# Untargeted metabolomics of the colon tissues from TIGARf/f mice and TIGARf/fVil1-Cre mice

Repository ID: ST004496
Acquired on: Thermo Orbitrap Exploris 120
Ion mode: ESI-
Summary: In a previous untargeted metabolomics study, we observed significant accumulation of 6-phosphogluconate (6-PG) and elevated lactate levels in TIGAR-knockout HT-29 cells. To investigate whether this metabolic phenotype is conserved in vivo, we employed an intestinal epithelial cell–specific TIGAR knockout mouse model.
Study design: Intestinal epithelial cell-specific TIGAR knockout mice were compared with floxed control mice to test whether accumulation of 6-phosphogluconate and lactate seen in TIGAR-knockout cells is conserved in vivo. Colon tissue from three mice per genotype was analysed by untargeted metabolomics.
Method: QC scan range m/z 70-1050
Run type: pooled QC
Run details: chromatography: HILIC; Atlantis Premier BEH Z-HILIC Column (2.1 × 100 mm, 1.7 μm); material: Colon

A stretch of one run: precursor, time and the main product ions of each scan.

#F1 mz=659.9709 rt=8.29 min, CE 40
Peak m/z|Relative
203.087|1.00
202.079|0.90
201.072|0.36
61.989|0.32
331.960|0.19
249.957|0.08
143.992|0.07
63.891|0.06
457.098|0.05
528.584|0.05

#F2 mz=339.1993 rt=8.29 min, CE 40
Peak m/z|Relative
202.079|1.00
203.088|0.93
339.200|0.49
201.072|0.38
183.013|0.28
59.014|0.05

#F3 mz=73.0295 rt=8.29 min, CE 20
Peak m/z|Relative
57.994|1.00
57.780|0.86
63.905|0.83

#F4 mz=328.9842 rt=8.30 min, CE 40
Peak m/z|Relative
203.086|1.00
202.079|0.94
59.014|0.59
201.071|0.41
141.017|0.32
246.980|0.31
162.983|0.07
275.038|0.05
65.047|0.05

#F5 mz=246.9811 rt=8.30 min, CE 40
Peak m/z|Relative
203.087|1.00
202.079|0.93
59.014|0.48
201.072|0.40
141.017|0.20
246.980|0.05

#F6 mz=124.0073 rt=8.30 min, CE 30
Peak m/z|Relative
124.008|1.00
50.897|0.29

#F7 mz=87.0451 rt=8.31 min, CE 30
Peak m/z|Relative
87.045|1.00
81.675|0.44
63.897|0.40

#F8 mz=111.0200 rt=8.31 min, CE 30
Peak m/z|Relative
111.020|1.00
54.601|0.10

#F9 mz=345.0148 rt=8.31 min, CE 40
Peak m/z|Relative
202.079|1.00
203.087|0.98
201.072|0.41
59.014|0.40
141.017|0.35
227.828|0.04
246.983|0.04
207.081|0.04

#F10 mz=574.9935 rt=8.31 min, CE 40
Peak m/z|Relative
203.087|1.00
202.079|0.84
201.072|0.35
328.985|0.21
141.017|0.19
246.981|0.19
59.014|0.14
261.776|0.04
360.016|0.04
137.897|0.03

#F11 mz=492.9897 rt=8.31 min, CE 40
Peak m/z|Relative
203.087|1.00
202.079|0.99
201.072|0.34
141.017|0.22
246.981|0.20
59.014|0.20
328.986|0.12
85.881|0.04
113.087|0.03

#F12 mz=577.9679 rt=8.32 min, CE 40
Peak m/z|Relative
203.087|1.00
202.079|0.90
201.072|0.37
61.988|0.33
331.961|0.17
143.992|0.09
249.958|0.08
473.916|0.04
512.446|0.04
397.099|0.04

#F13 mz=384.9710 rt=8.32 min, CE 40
Peak m/z|Relative
202.079|1.00
203.087|0.94
201.072|0.37
244.034|0.04
185.951|0.04

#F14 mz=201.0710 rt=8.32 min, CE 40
Peak m/z|Relative
59.014|1.00
201.071|0.67
76.076|0.07
181.908|0.05

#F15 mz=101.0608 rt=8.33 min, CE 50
Peak m/z|Relative
61.989|1.00
56.903|0.32
72.825|0.28

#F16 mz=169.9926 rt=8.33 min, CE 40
Peak m/z|Relative
74.663|1.00
66.879|1.00
154.012|0.92
59.057|0.88
61.052|0.86

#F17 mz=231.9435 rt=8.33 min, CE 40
Peak m/z|Relative
203.087|1.00
202.079|0.89
201.072|0.42
61.988|0.27
146.966|0.08
202.979|0.04

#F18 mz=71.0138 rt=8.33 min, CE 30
Peak m/z|Relative
71.014|1.00

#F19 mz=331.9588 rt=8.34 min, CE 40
Peak m/z|Relative
203.087|1.00
202.079|0.96
61.988|0.71
201.071|0.40
143.992|0.08
249.957|0.06
206.115|0.04
231.882|0.03

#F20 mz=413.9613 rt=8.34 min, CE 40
Peak m/z|Relative
203.087|1.00
202.079|0.93
61.988|0.40
201.072|0.35
249.957|0.14
143.992|0.10
331.960|0.06
336.169|0.04
122.949|0.04
203.051|0.04

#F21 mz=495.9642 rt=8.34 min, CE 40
Peak m/z|Relative
203.087|1.00
202.079|0.96
201.072|0.35
61.988|0.26
331.959|0.10
143.991|0.08
249.956|0.07
203.032|0.04
64.012|0.04
304.096|0.04

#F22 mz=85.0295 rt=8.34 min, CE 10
Peak m/z|Relative
85.029|1.00
57.994|0.36

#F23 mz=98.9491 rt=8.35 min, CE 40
Peak m/z|Relative
98.949|1.00
59.014|0.41
60.336|0.04
82.955|0.04
62.627|0.03
66.382|0.03

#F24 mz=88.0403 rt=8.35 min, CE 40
Peak m/z|Relative
88.040|1.00
76.687|0.05
79.017|0.05
76.422|0.05
84.600|0.05

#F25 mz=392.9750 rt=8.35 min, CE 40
Peak m/z|Relative
203.087|1.00
202.079|0.91
201.072|0.38
61.988|0.17
146.966|0.09
392.979|0.04
79.081|0.04
381.033|0.03

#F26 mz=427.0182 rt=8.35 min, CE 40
Peak m/z|Relative
203.087|1.00
202.079|0.92
201.071|0.38
59.014|0.17
141.017|0.17
246.981|0.07
333.980|0.04
76.945|0.04
327.054|0.04
155.821|0.04

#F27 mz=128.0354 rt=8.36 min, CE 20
Peak m/z|Relative
128.035|1.00
101.857|0.03
105.549|0.03

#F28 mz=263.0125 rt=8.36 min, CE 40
Peak m/z|Relative
203.087|1.00
202.079|0.99
201.072|0.48
59.014|0.28
141.018|0.06
183.090|0.04
202.978|0.04
160.141|0.04

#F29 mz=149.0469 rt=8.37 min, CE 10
Peak m/z|Relative
61.988|1.00
63.993|0.78
149.047|0.62

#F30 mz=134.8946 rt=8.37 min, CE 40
Peak m/z|Relative
134.895|1.00
66.010|0.74
108.032|0.48
93.021|0.43
92.026|0.12
88.874|0.04
77.964|0.03

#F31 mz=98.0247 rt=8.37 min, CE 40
Peak m/z|Relative
98.025|1.00
89.738|0.08
60.960|0.08
90.959|0.08
68.864|0.07

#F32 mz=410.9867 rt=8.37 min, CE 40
Peak m/z|Relative
202.079|1.00
203.087|0.92
59.014|0.56
246.981|0.47
141.017|0.38
201.072|0.37
328.984|0.10
202.978|0.05
81.062|0.03
119.069|0.03

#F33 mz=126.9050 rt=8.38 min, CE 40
Peak m/z|Relative
126.905|1.00
61.988|0.08
67.736|0.02
60.252|0.02

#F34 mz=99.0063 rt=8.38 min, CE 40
Peak m/z|Relative
59.014|1.00
53.641|0.09
71.251|0.08
91.248|0.08

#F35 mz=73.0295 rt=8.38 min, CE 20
Peak m/z|Relative
56.613|1.00

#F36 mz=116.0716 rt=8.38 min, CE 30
Peak m/z|Relative
116.026|1.00
116.071|0.96
115.920|0.33
116.063|0.19

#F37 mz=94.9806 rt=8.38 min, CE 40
Peak m/z|Relative
76.970|1.00
94.981|0.76
81.990|0.09
77.987|0.09

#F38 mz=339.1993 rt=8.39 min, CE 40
Peak m/z|Relative
202.079|1.00
203.087|0.97
201.071|0.43
339.200|0.35
183.012|0.18
142.104|0.04
58.952|0.03

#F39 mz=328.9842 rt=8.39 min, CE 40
Peak m/z|Relative
202.079|1.00
203.087|0.99
59.014|0.48
201.072|0.33
246.981|0.28
141.017|0.25
70.942|0.04
192.890|0.04
136.845|0.03

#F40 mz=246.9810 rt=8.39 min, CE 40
Peak m/z|Relative
203.087|1.00
202.079|0.95
201.072|0.53
59.014|0.50
141.017|0.13
138.041|0.04
112.091|0.04
158.174|0.03

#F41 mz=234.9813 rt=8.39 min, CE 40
Peak m/z|Relative
203.088|1.00
202.079|0.93
201.072|0.44
168.990|0.15
59.014|0.11
234.983|0.10
123.853|0.04
147.902|0.04

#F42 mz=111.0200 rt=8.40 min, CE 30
Peak m/z|Relative
111.020|1.00
97.117|0.13

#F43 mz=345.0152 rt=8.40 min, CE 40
Peak m/z|Relative
202.079|1.00
203.087|0.95
59.014|0.45
201.072|0.42
141.017|0.34
246.982|0.07
339.670|0.05
118.959|0.05
65.056|0.04

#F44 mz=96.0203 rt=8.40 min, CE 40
Peak m/z|Relative
96.021|1.00
88.369|0.03
75.313|0.02
91.994|0.02

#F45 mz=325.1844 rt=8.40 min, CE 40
Peak m/z|Relative
202.079|1.00
203.087|0.95
201.071|0.44
325.184|0.40
183.012|0.16
118.895|0.05
105.849|0.04

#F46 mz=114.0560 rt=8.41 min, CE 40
Peak m/z|Relative
114.056|1.00
60.446|0.15
51.116|0.15
68.809|0.14
58.010|0.14
63.634|0.14

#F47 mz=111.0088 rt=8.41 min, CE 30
Peak m/z|Relative
111.010|1.00
57.143|0.61
61.989|0.61
50.485|0.52
55.727|0.51

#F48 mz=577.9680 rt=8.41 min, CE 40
Peak m/z|Relative
202.079|1.00
203.087|0.89
61.988|0.31
201.072|0.31
331.958|0.20
249.956|0.07
143.938|0.04
81.994|0.04

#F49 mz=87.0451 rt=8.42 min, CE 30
Peak m/z|Relative
87.045|1.00
52.965|0.44

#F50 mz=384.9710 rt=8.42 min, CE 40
Peak m/z|Relative
202.079|1.00
203.087|0.85
201.072|0.43
260.005|0.05

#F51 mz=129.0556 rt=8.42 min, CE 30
Peak m/z|Relative
129.055|1.00
126.952|0.99

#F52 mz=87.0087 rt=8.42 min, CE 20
Peak m/z|Relative
87.045|1.00
87.009|0.40
86.994|0.20

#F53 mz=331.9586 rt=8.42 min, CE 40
Peak m/z|Relative
202.079|1.00
203.087|0.95
61.988|0.74
201.072|0.30
143.992|0.16
249.957|0.10
202.055|0.09
326.282|0.04

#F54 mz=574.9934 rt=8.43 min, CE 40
Peak m/z|Relative
203.087|1.00
202.079|0.96
201.072|0.43
141.018|0.19
59.014|0.19
328.985|0.17
246.981|0.14
181.964|0.06
120.006|0.05
139.059|0.05

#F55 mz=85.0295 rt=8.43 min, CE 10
Peak m/z|Relative
85.030|1.00
57.994|0.34

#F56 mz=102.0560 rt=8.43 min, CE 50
Peak m/z|Relative
61.989|1.00
102.057|0.60
88.104|0.45
55.479|0.40

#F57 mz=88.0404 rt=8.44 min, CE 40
Peak m/z|Relative
88.040|1.00
77.507|0.05
62.719|0.05
59.983|0.05

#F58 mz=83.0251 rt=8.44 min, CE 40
Peak m/z|Relative
83.025|1.00
68.002|0.05
74.495|0.01
62.835|0.01

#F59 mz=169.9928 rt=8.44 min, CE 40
Peak m/z|Relative
52.347|1.00
137.610|0.98

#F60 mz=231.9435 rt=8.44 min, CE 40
Peak m/z|Relative
202.079|1.00
203.087|0.86
201.072|0.35
61.988|0.31
146.966|0.08
51.040|0.04
58.046|0.04
75.006|0.03

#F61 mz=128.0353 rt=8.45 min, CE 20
Peak m/z|Relative
128.035|1.00
55.430|0.03
61.866|0.03

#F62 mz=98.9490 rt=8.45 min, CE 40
Peak m/z|Relative
98.949|1.00
59.014|0.35
63.996|0.03

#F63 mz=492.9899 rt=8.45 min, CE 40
Peak m/z|Relative
202.079|1.00
203.087|0.99
201.071|0.38
59.014|0.15
246.982|0.14
328.986|0.10
141.017|0.10
291.848|0.04
128.141|0.03
156.949|0.03

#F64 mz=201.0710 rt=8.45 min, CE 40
Peak m/z|Relative
59.014|1.00
201.071|0.70
85.078|0.07
65.908|0.06
118.003|0.06

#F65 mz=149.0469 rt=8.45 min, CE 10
Peak m/z|Relative
61.988|1.00
149.047|0.97
63.993|0.82
63.971|0.22
95.881|0.19
139.099|0.19

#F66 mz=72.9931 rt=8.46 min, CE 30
Peak m/z|Relative
72.993|1.00
56.362|0.35
54.154|0.33

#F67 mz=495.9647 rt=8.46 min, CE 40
Peak m/z|Relative
203.087|1.00
202.079|0.89
201.072|0.40
61.988|0.30
331.961|0.12
249.955|0.06
143.991|0.04
58.974|0.03

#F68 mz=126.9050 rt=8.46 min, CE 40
Peak m/z|Relative
126.905|1.00
61.988|0.09
59.014|0.03
87.977|0.02
69.896|0.02
68.771|0.02
52.354|0.02

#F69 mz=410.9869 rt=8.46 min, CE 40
Peak m/z|Relative
203.087|1.00
202.079|0.95
59.014|0.48
246.981|0.45
201.072|0.35
141.017|0.34
328.984|0.06

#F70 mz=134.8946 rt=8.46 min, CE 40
Peak m/z|Relative
134.895|1.00
66.010|0.68
93.021|0.34
108.032|0.32
92.026|0.11
108.040|0.06

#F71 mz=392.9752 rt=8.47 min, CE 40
Peak m/z|Relative
203.087|1.00
202.079|0.93
201.072|0.45
61.988|0.18
146.966|0.08
392.976|0.05
188.940|0.04
151.091|0.04
56.998|0.04
67.094|0.04

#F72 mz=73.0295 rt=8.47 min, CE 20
Peak m/z|Relative
61.875|1.00
70.573|0.87

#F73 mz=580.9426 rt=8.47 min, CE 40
Peak m/z|Relative
202.079|1.00
203.088|0.93
201.071|0.48
61.988|0.23
146.967|0.15
202.056|0.08
334.933|0.07
66.900|0.04

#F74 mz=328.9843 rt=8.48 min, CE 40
Peak m/z|Relative
203.087|1.00
202.079|0.86
201.072|0.40
59.014|0.36
141.017|0.19
246.982|0.17
202.056|0.06
202.103|0.06
203.051|0.04
202.978|0.03

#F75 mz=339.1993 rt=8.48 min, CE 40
Peak m/z|Relative
203.087|1.00
202.079|0.98
201.072|0.35
339.199|0.32
183.013|0.11
106.003|0.03

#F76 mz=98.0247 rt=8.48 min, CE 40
Peak m/z|Relative
98.025|1.00
52.751|0.06
65.664|0.06
55.622|0.06

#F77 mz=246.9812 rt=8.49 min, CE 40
Peak m/z|Relative
203.087|1.00
202.079|1.00
59.014|0.39
201.072|0.36
141.017|0.13
202.978|0.04

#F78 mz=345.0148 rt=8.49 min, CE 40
Peak m/z|Relative
202.079|1.00
203.087|0.94
201.072|0.42
59.014|0.25
141.017|0.18

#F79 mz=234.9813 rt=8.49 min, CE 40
Peak m/z|Relative
203.087|1.00
202.079|0.94
201.072|0.43
234.981|0.08
168.990|0.08
202.056|0.06
59.014|0.04

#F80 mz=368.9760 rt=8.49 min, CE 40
Peak m/z|Relative
202.079|1.00
203.087|0.96
201.072|0.39
59.014|0.14
204.972|0.09
286.975|0.04
61.989|0.04
94.889|0.03

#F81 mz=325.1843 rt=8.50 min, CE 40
Peak m/z|Relative
202.079|1.00
203.087|0.89
201.071|0.44
325.183|0.23
183.013|0.11
202.978|0.04
57.939|0.03

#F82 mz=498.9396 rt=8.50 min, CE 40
Peak m/z|Relative
203.087|1.00
202.079|1.00
201.071|0.39
61.989|0.16
146.967|0.12

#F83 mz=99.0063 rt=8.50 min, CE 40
Peak m/z|Relative
59.014|1.00
54.840|0.10
68.675|0.10
52.591|0.09

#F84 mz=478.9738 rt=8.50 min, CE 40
Peak m/z|Relative
202.079|1.00
203.087|0.99
201.072|0.43
242.985|0.05
202.977|0.03

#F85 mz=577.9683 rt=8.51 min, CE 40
Peak m/z|Relative
203.087|1.00
202.079|0.94
201.072|0.42
61.988|0.18
331.959|0.08
143.992|0.04
249.958|0.04
202.979|0.03

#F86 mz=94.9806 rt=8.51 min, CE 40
Peak m/z|Relative
76.970|1.00
94.981|0.80
86.070|0.08

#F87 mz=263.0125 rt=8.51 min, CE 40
Peak m/z|Relative
203.087|1.00
202.079|0.98
201.071|0.38
59.014|0.25
141.017|0.04
202.977|0.03

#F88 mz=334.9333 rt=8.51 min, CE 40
Peak m/z|Relative
203.087|1.00
202.079|0.88
201.071|0.38
61.988|0.13
146.966|0.05
117.116|0.03

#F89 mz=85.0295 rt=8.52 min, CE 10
Peak m/z|Relative
85.030|1.00
57.994|0.77

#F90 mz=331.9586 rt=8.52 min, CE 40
Peak m/z|Relative
202.079|1.00
203.087|0.97
61.988|0.64
201.071|0.42
143.992|0.11
249.956|0.06

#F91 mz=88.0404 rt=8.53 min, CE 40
Peak m/z|Relative
88.040|1.00
77.260|0.06
51.984|0.05
52.763|0.05
63.146|0.05

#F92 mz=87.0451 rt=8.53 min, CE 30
Peak m/z|Relative
87.045|1.00
64.861|0.32

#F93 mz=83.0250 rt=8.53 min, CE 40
Peak m/z|Relative
83.025|1.00
68.001|0.06
59.684|0.01

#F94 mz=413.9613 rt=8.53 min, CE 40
Peak m/z|Relative
202.079|1.00
203.087|0.87
61.988|0.50
201.072|0.37
249.955|0.10
143.992|0.10
402.712|0.05
99.991|0.05
152.034|0.04

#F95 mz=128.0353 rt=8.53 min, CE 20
Peak m/z|Relative
128.036|1.00
97.070|0.03
52.905|0.03

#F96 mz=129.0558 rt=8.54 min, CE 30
Peak m/z|Relative
99.340|1.00
91.478|0.98
126.682|0.97
53.009|0.89

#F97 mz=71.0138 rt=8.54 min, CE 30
Peak m/z|Relative
71.014|1.00
54.228|0.32

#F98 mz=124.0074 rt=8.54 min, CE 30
Peak m/z|Relative
124.007|1.00
79.958|0.37
61.893|0.18

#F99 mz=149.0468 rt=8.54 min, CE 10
Peak m/z|Relative
61.988|1.00
149.047|0.94
63.993|0.88
69.046|0.21

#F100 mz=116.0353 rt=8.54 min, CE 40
Peak m/z|Relative
99.926|1.00
113.083|0.26
